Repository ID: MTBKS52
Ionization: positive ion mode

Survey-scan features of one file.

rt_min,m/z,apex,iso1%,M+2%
15.56,647.634,2.0e1,-,-
15.56,508.265,1.2e1,-,-
15.57,142.989,3.8e1,-,-
15.57,572.508,2.8e1,-,-
15.57,670.622,2.0e1,-,-
15.57,413.283,1.7e1,-,-
15.57,495.472,1.5e1,-,-
15.57,718.713,1.2e1,-,-
15.58,245.883,5.2e1,-,-
15.58,522.503,4.9e1,-,-
15.58,650.640,3.6e1,-,-
15.58,551.538,3.5e1,-,-
15.58,138.977,3.3e1,-,-
15.58,572.520,2.9e1,-,-
15.58,156.988,1.6e1,-,-
15.58,632.613,5.1e1,-,-
15.58,614.561,3.4e1,-,-
15.58,532.482,3.0e1,-,-
15.58,623.623,2.4e1,-,-
15.58,445.318,1.5e1,-,-
15.59,636.644,3.5e1,-,-
15.59,637.639,2.6e1,-,-
15.59,597.599,1.9e1,-,-
15.59,707.493,1.0e1,-,-
15.60,407.332,4.6e1,-,-
15.60,646.621,3.3e1,-,-
15.60,528.538,2.4e1,-,-
15.60,137.965,1.7e1,-,-
15.60,341.908,1.6e1,-,-
15.60,217.106,1.2e1,-,-
15.61,548.510,5.2e1,49,-
15.61,594.594,5.0e1,-,-
15.61,574.531,4.5e1,-,-
15.61,610.625,4.1e1,-,-
15.61,628.581,3.1e1,51,-
15.61,621.612,2.5e1,-,-
15.61,401.286,2.0e1,-,-
15.61,570.457,1.1e1,-,-
15.61,498.401,9.4e0,-,-
15.61,717.654,9.1e0,-,-
15.62,581.587,3.7e1,-,-
15.62,453.783,3.2e1,-,-
15.62,494.467,3.0e1,-,-
15.62,678.686,2.4e1,-,-
15.62,533.471,2.0e1,-,-
15.62,454.440,1.4e1,-,-
15.62,337.270,1.1e1,-,-
15.62,490.408,1.0e1,-,-
15.62,163.992,9.1e0,-,-
15.63,618.590,4.6e1,-,-
15.63,593.583,3.9e1,-,-
15.63,579.558,3.1e1,-,-
15.63,480.454,2.3e1,-,-
15.63,635.612,2.1e1,-,-
15.63,645.595,2.1e1,-,-
15.63,654.598,1.8e1,-,-
15.64,588.541,4.5e1,-,-
15.64,602.572,4.2e1,-,-
15.64,588.551,4.6e1,-,-
15.64,607.602,3.6e1,-,-
15.64,586.544,2.5e1,-,-
15.64,470.459,2.5e1,-,-
15.64,443.335,2.2e1,-,-
15.64,696.646,1.7e1,-,-
15.64,505.262,1.0e1,-,-
15.65,145.958,4.2e1,-,-
15.65,512.513,4.2e1,-,-
15.65,648.640,3.9e1,-,-
15.65,596.602,3.7e1,-,-
15.65,624.638,3.4e1,-,-
15.65,498.505,3.3e1,-,-
15.65,506.471,2.6e1,-,-
15.65,715.182,2.1e1,-,-
15.65,497.477,1.5e1,-,-
15.65,113.519,1.5e1,-,-
15.66,138.981,2.7e1,-,-
15.66,256.914,1.6e1,-,-
15.66,147.943,1.2e1,-,-
15.67,141.956,5.3e1,-,-
15.67,630.595,4.1e1,-,-
15.67,644.600,3.5e1,-,-
15.67,664.662,3.2e1,-,-
15.67,605.580,2.8e1,-,-
15.67,679.674,1.6e1,-,-
15.67,117.958,1.5e1,-,-
15.67,224.988,1.4e1,-,-
15.67,429.295,8.5e0,-,-
15.68,628.574,3.8e1,-,-
15.68,165.989,2.8e1,-,-
15.68,558.505,2.1e1,-,-
15.69,648.632,4.6e1,56,-
15.69,510.496,4.4e1,-,-
15.69,567.559,4.3e1,-,-
15.69,602.563,4.1e1,-,-
15.69,644.612,3.7e1,-,-
15.69,241.888,2.9e1,-,-
15.69,621.627,2.3e1,-,-
15.69,458.468,1.1e1,-,-
15.69,508.484,4.3e1,-,-
15.69,660.642,3.1e1,-,-
15.69,102.505,1.1e1,-,-
15.70,624.623,4.5e1,-,-
15.70,642.592,3.1e1,-,-
15.70,619.589,3.0e1,-,-
15.70,572.504,2.9e1,-,-
15.70,702.684,1.8e1,-,-
15.70,494.820,1.7e1,-,-
15.70,720.731,1.4e1,-,-
15.71,555.556,3.1e1,-,-
15.71,146.982,2.9e1,-,-
15.72,663.661,2.4e1,-,-
15.72,100.959,1.7e1,-,-
15.72,669.621,1.4e1,-,-
15.72,503.436,1.0e1,-,-
15.73,522.495,5.0e1,53,-
15.73,602.557,4.9e1,-,-
15.73,588.542,4.5e1,-,-
15.73,245.878,4.4e1,-,-
15.73,574.532,4.4e1,-,-
15.73,650.655,3.7e1,-,-
15.73,593.570,3.1e1,-,-
15.73,587.533,2.5e1,-,-
15.73,507.266,2.2e1,-,-
15.73,513.511,1.5e1,-,-
15.74,546.494,3.9e1,-,-
15.74,591.569,3.5e1,-,-
15.74,581.580,3.2e1,-,-
15.74,142.993,2.9e1,-,-
15.74,690.676,2.3e1,-,-
15.74,927.229,2.2e1,-,-
15.75,646.629,4.4e1,-,-
15.75,600.547,3.4e1,-,-
15.75,633.612,1.9e1,-,-
15.75,487.372,1.7e1,-,-
15.75,518.481,1.7e1,-,-
15.75,473.336,1.6e1,-,-
15.75,638.640,4.7e1,-,-
15.75,138.975,3.0e1,-,-
15.75,597.600,2.3e1,-,-
15.76,618.593,5.3e1,-,-
15.76,595.596,4.1e1,-,-
15.76,652.654,3.6e1,-,-
15.76,101.011,3.2e1,-,-
15.76,661.629,2.5e1,-,-
15.76,700.668,2.2e1,-,-
15.76,499.495,1.3e1,-,-
15.77,567.568,4.1e1,-,-
15.77,624.638,4.0e1,-,-
15.77,496.483,3.9e1,-,-
15.77,539.537,3.0e1,-,-
15.77,115.963,2.8e1,-,-
15.77,525.508,2.5e1,-,-
15.77,466.423,1.6e1,-,-
15.77,584.625,1.6e1,-,-
15.77,183.957,1.0e1,-,-
15.78,644.602,5.5e1,-,-
15.78,658.622,4.0e1,-,-
15.78,182.191,2.9e1,-,-
15.78,572.520,2.6e1,-,-
15.78,628.593,2.4e1,-,-
15.78,715.194,2.3e1,-,-
15.78,692.699,2.2e1,-,-
15.78,526.414,1.6e1,-,-
15.79,638.655,4.5e1,-,-
15.79,520.482,3.2e1,-,-
15.79,495.469,2.1e1,-,-
15.79,561.514,1.9e1,-,-
15.80,610.615,4.5e1,-,-
15.80,397.211,4.1e1,-,-
15.80,354.187,3.6e1,-,-
15.80,102.088,2.2e1,-,-
15.80,507.455,1.6e1,-,-
15.80,540.548,5.3e1,-,-
15.80,632.608,5.1e1,-,-
15.80,635.633,2.7e1,-,-
15.80,528.538,2.4e1,-,-
15.80,356.192,1.2e1,-,-
15.81,548.515,5.5e1,46,-
15.81,510.493,4.7e1,-,-
15.81,660.637,4.3e1,-,-
15.81,560.526,3.4e1,-,-
15.81,570.590,2.5e1,-,-
15.81,625.632,2.3e1,-,-
15.81,698.659,1.7e1,-,-
15.81,352.189,1.3e1,-,-
15.81,183.963,1.1e1,-,-
15.82,662.654,4.4e1,-,-
15.82,609.607,3.5e1,-,-
15.82,512.514,3.4e1,-,-
15.82,532.485,3.4e1,-,-
15.82,101.505,2.7e1,-,-
15.82,670.605,2.3e1,-,-
15.82,393.222,2.1e1,-,-
15.82,514.527,1.8e1,-,-
15.82,156.994,1.5e1,-,-
15.83,648.634,5.4e1,-,-
15.83,602.567,5.0e1,-,-
15.83,676.656,4.1e1,-,-
15.83,586.523,3.6e1,-,-
15.83,579.563,3.5e1,-,-
15.83,674.654,3.3e1,48,-
15.83,637.629,3.0e1,-,-
15.83,555.561,2.9e1,-,-
15.83,511.500,2.7e1,-,-
15.83,706.705,2.0e1,-,-
15.83,136.025,2.0e1,-,-
15.83,643.591,1.9e1,-,-
15.83,302.901,1.7e1,-,-
15.83,476.404,1.1e1,-,-
15.83,471.356,1.0e1,-,-
15.84,526.529,4.8e1,-,-
15.84,146.979,4.0e1,-,-
15.84,553.547,3.4e1,-,-
15.84,484.476,2.3e1,-,-
15.84,468.454,2.2e1,-,-
15.84,483.471,1.2e1,-,-
15.85,510.500,4.4e1,-,-
15.85,593.567,3.8e1,-,-
15.85,656.595,2.5e1,-,-
15.85,487.362,1.8e1,-,-
15.85,746.569,9.1e0,-,-
15.86,597.609,3.5e1,-,-
15.86,284.906,3.2e1,-,-
15.86,138.980,2.2e1,-,-
15.86,616.575,5.5e1,-,-
15.86,506.461,2.6e1,-,-
15.86,453.790,2.5e1,-,-
15.86,673.643,2.3e1,-,-
15.86,492.458,2.1e1,-,-
15.86,105.953,1.1e1,-,-
15.87,560.510,4.1e1,-,-
15.87,610.630,4.0e1,-,-
15.87,579.572,3.8e1,-,-
15.87,559.493,1.7e1,-,-
15.87,109.519,1.4e1,-,-
15.88,650.649,4.6e1,-,-
15.88,537.513,3.3e1,-,-
15.88,535.499,3.0e1,-,-
15.88,601.534,2.2e1,-,-
15.88,715.205,2.2e1,-,-
15.88,241.884,2.2e1,-,-
15.88,504.449,2.1e1,-,-
15.88,102.090,1.7e1,-,-
15.88,167.985,1.2e1,-,-
15.88,529.438,1.1e1,-,-
15.89,607.602,3.8e1,-,-
15.89,567.577,3.5e1,-,-
15.89,619.593,2.9e1,-,-
15.89,103.957,2.4e1,-,-
15.89,547.490,2.1e1,-,-
15.90,284.912,3.1e1,-,-
15.90,556.568,2.5e1,-,-
15.90,598.523,1.6e1,-,-
15.90,928.227,1.2e1,-,-
15.90,456.450,1.1e1,-,-
15.90,695.716,9.1e0,-,-
15.91,540.545,5.5e1,-,-
15.91,406.325,5.1e1,-,-
15.91,684.634,2.1e1,-,-
15.91,357.253,1.7e1,-,-
15.91,141.956,4.5e1,-,-
15.91,508.479,3.8e1,-,-
15.91,676.682,3.3e1,-,-
15.91,553.550,2.9e1,-,-
15.91,597.604,2.8e1,-,-
15.91,494.465,2.7e1,-,-
15.91,603.548,2.6e1,-,-
15.91,525.519,2.3e1,-,-
15.91,691.687,1.6e1,-,-
15.92,496.473,4.3e1,-,-
15.92,646.615,4.2e1,-,-
15.92,572.518,2.6e1,-,-
15.92,927.243,2.0e1,-,-
15.92,443.335,2.0e1,-,-
15.92,480.441,1.9e1,-,-
15.92,716.708,1.7e1,-,-
15.93,141.982,4.6e1,-,-
15.93,512.517,4.0e1,-,-
15.93,555.565,2.6e1,-,-
15.93,140.961,1.5e1,-,-
15.94,587.528,2.9e1,-,-
15.94,663.651,2.5e1,-,-
15.94,692.687,2.3e1,-,-
15.94,570.582,2.0e1,-,-
15.94,183.958,1.7e1,-,-
15.94,514.523,1.6e1,-,-
15.94,486.502,1.5e1,-,-
15.95,595.593,4.7e1,-,-
15.95,621.621,3.2e1,-,-
15.95,165.993,2.1e1,-,-
15.95,101.509,1.9e1,-,-
15.95,497.500,1.5e1,-,-
15.95,470.471,1.5e1,-,-
15.96,596.600,4.8e1,-,-
15.96,484.478,2.9e1,-,-
15.96,518.461,2.5e1,-,-
15.96,101.505,1.8e1,-,-
15.96,696.654,1.8e1,-,-
15.96,112.083,1.0e1,-,-
15.96,117.955,9.2e0,-,-
15.97,610.622,4.6e1,-,-
15.97,609.614,3.7e1,-,-
15.97,145.955,3.2e1,-,-
15.97,182.191,2.4e1,-,-
15.97,598.623,2.1e1,-,-
15.97,500.514,1.5e1,-,-
15.97,638.645,3.8e1,-,-
15.97,658.612,3.6e1,-,-
15.97,508.489,3.3e1,-,-
15.97,605.567,3.1e1,-,-
15.97,617.572,2.7e1,-,-
15.97,138.977,2.1e1,-,-
15.97,478.433,1.6e1,-,-
15.98,223.991,4.3e1,-,-
15.98,558.502,3.5e1,-,-
15.98,614.560,3.1e1,-,-
15.98,523.498,2.9e1,-,-
15.98,589.545,2.6e1,-,-
15.98,514.529,2.2e1,-,-
15.99,524.503,5.5e1,-,-
15.99,567.551,3.9e1,-,-
15.99,551.535,3.4e1,-,-
15.99,549.507,2.6e1,-,-
15.99,643.594,2.2e1,-,-
15.99,395.217,2.0e1,-,-
15.99,715.203,1.9e1,-,-
15.99,493.440,1.4e1,-,-
16.00,632.611,5.6e1,-,-
16.00,524.515,5.5e1,-,-
16.00,546.498,3.7e1,-,-
16.00,591.560,3.4e1,-,-
16.00,633.588,3.3e1,-,-
16.00,532.483,3.2e1,-,-
16.00,586.519,3.0e1,-,-
16.00,545.481,2.3e1,-,-
16.00,102.128,1.7e1,-,-
16.01,660.635,4.4e1,-,-
16.01,702.685,2.1e1,-,-
16.02,534.491,3.8e1,-,-
16.02,445.318,2.3e1,-,-
16.02,101.008,2.3e1,-,-
16.02,240.893,9.1e0,-,-
16.02,634.626,5.6e1,-,-
16.02,638.655,4.7e1,-,-
16.02,313.231,2.0e1,-,-
16.02,601.532,1.9e1,-,-
16.02,507.457,1.5e1,-,-
16.03,406.331,5.3e1,-,-
16.03,605.585,3.6e1,-,-
16.03,512.521,3.5e1,-,-
16.03,674.670,3.2e1,-,-
16.03,569.577,3.2e1,-,-
16.03,633.610,3.0e1,-,-
16.03,142.988,2.5e1,-,-
16.03,136.022,2.4e1,-,-
16.03,706.702,2.3e1,-,-
16.04,662.658,4.1e1,-,-
16.04,651.643,2.6e1,-,-
16.04,690.685,2.5e1,-,-
16.04,543.444,1.5e1,-,-
16.05,141.959,5.4e1,-,-
16.05,593.573,4.5e1,-,-
16.05,630.582,3.9e1,-,-
16.05,635.628,3.5e1,-,-
16.05,520.481,3.3e1,-,-
16.05,672.631,3.2e1,-,-
16.05,182.193,2.4e1,-,-
16.05,484.385,1.7e1,-,-
16.06,565.562,3.8e1,-,-
16.06,532.473,3.7e1,-,-
16.06,628.576,3.2e1,-,-
16.06,542.570,2.5e1,-,-
16.06,103.955,2.5e1,-,-
16.06,584.602,2.5e1,-,-
16.06,707.501,1.7e1,-,-
16.06,699.654,1.6e1,-,-
16.07,632.606,5.5e1,-,-
16.07,596.603,5.3e1,-,-
16.07,508.482,3.2e1,-,-
16.07,523.486,3.0e1,-,-
16.07,115.964,1.9e1,-,-
16.08,614.558,4.2e1,-,-
16.08,567.564,3.7e1,-,-
16.08,555.570,3.3e1,-,-
16.08,357.265,3.0e1,-,-
16.08,582.590,5.6e1,-,-
16.08,522.500,5.1e1,-,-
16.08,524.516,4.6e1,-,-
16.08,630.600,3.7e1,-,-
16.08,546.490,3.4e1,-,-
16.08,603.567,2.9e1,-,-
16.08,631.595,2.8e1,-,-
16.08,612.545,2.5e1,-,-
16.08,665.668,2.0e1,-,-
16.09,624.638,5.5e1,-,-
16.09,642.599,3.3e1,-,-
16.09,186.982,2.9e1,-,-
16.09,541.551,2.8e1,-,-
16.09,487.375,1.6e1,-,-
16.10,638.635,5.2e1,-,-
